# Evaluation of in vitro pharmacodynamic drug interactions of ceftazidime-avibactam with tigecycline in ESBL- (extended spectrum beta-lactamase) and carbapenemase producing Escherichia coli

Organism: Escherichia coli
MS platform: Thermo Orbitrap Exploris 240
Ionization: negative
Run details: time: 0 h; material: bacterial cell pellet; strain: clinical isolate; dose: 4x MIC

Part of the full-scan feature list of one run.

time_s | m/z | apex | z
752 | 198.8934 | 3.1e5 | -
753 | 296.8202 | 1.9e5 | 1
753 | 61.0183 | 2.1e6 | -
753 | 166.9753 | 8.2e4 | -
755 | 434.8647 | 1.0e5 | -
755 | 257.9750 | 8.5e4 | -
755 | 196.9012 | 7.8e4 | -
755 | 152.9865 | 4.3e5 | 1
755 | 96.9719 | 9.2e4 | -
755 | 196.8903 | 7.3e4 | -
756 | 191.0200 | 8.8e5 | -
756 | 254.9134 | 4.3e5 | -
756 | 196.8983 | 2.3e5 | -
756 | 236.9029 | 1.5e5 | -
756 | 336.8878 | 8.5e4 | -
756 | 354.8391 | 8.3e4 | -
758 | 65.0146 | 2.0e5 | -
759 | 191.0199 | 1.0e6 | -
759 | 268.9162 | 9.8e4 | -
760 | 352.8502 | 1.9e5 | -
760 | 314.8803 | 1.4e5 | -
760 | 62.7836 | 1.2e5 | -
760 | 304.9793 | 9.1e4 | -
760 | 87.0089 | 8.0e4 | -
761 | 61.0181 | 2.2e6 | -
761 | 523.9995 | 3.1e5 | 1
762 | 643.9581 | 1.1e5 | -
762 | 61.0182 | 2.2e6 | -
762 | 448.0047 | 3.2e5 | -
762 | 545.9811 | 2.2e5 | -
762 | 463.9785 | 1.6e5 | 1
762 | 503.9997 | 1.1e5 | -
762 | 561.9553 | 9.7e4 | -
762 | 685.0065 | 8.6e4 | 1
763 | 274.8724 | 1.0e6 | -
763 | 62.7838 | 7.5e5 | -
763 | 587.0298 | 2.0e5 | 1
763 | 275.8723 | 1.7e5 | -
763 | 402.9955 | 9.4e4 | -
763 | 603.0037 | 8.8e4 | -
764 | 252.9245 | 9.2e4 | -
765 | 168.9815 | 1.4e5 | -
765 | 356.1041 | 9.0e4 | 1
765 | 265.1481 | 8.2e4 | -
765 | 618.0854 | 1.2e6 | 1
765 | 83.0252 | 4.2e5 | -
765 | 184.9859 | 1.4e5 | -
765 | 217.0832 | 1.3e5 | -
765 | 459.6841 | 1.1e5 | 2
765 | 234.9139 | 1.0e5 | -
766 | 89.0245 | 3.5e5 | -
766 | 259.0226 | 1.9e5 | 1
766 | 75.0088 | 8.4e4 | -
767 | 191.0200 | 1.2e6 | -
767 | 420.0222 | 5.5e5 | 1
767 | 156.9911 | 3.8e5 | -
767 | 377.0345 | 1.6e5 | 2
767 | 60.0189 | 1.1e5 | -
767 | 421.9706 | 2.1e5 | 1
767 | 404.0483 | 1.2e5 | 1
767 | 442.0040 | 1.2e5 | 1
768 | 233.0781 | 3.1e5 | 1
768 | 570.0828 | 1.1e5 | -
769 | 191.0200 | 1.2e6 | 1
769 | 246.0277 | 2.6e5 | -
769 | 345.0082 | 1.5e5 | -
770 | 147.0301 | 4.5e5 | -
770 | 205.0356 | 2.1e5 | -
770 | 154.9658 | 1.2e5 | -
770 | 248.0304 | 8.6e4 | -
770 | 124.0198 | 1.8e5 | -
770 | 273.8833 | 1.4e5 | -
771 | 272.8834 | 6.5e5 | -
771 | 359.0157 | 1.3e5 | -
771 | 284.9869 | 7.4e4 | -
772 | 360.9641 | 2.3e5 | 1
772 | 246.0338 | 1.0e5 | -
772 | 366.9903 | 8.2e4 | -
772 | 261.0383 | 2.2e6 | 1
772 | 61.0182 | 2.0e6 | -
772 | 138.9709 | 2.5e5 | -
772 | 269.0129 | 1.9e5 | -
772 | 219.0625 | 1.6e5 | -
773 | 156.9911 | 4.2e5 | -
773 | 192.9116 | 2.4e5 | -
774 | 200.9865 | 8.5e4 | -
775 | 61.0182 | 2.1e6 | -
775 | 678.0953 | 1.4e6 | 1
775 | 349.5357 | 2.0e5 | 2
775 | 196.9026 | 1.0e5 | -
775 | 60.0173 | 7.4e4 | -
776 | 357.5231 | 7.3e4 | -
777 | 259.0227 | 1.4e5 | -
777 | 700.0774 | 1.2e5 | 1
777 | 122.9800 | 1.0e5 | -
778 | 115.0039 | 1.5e6 | 1
778 | 61.9891 | 9.7e4 | -
778 | 194.9092 | 8.6e4 | -
779 | 115.0039 | 1.5e6 | 1
779 | 71.0139 | 5.0e5 | 1
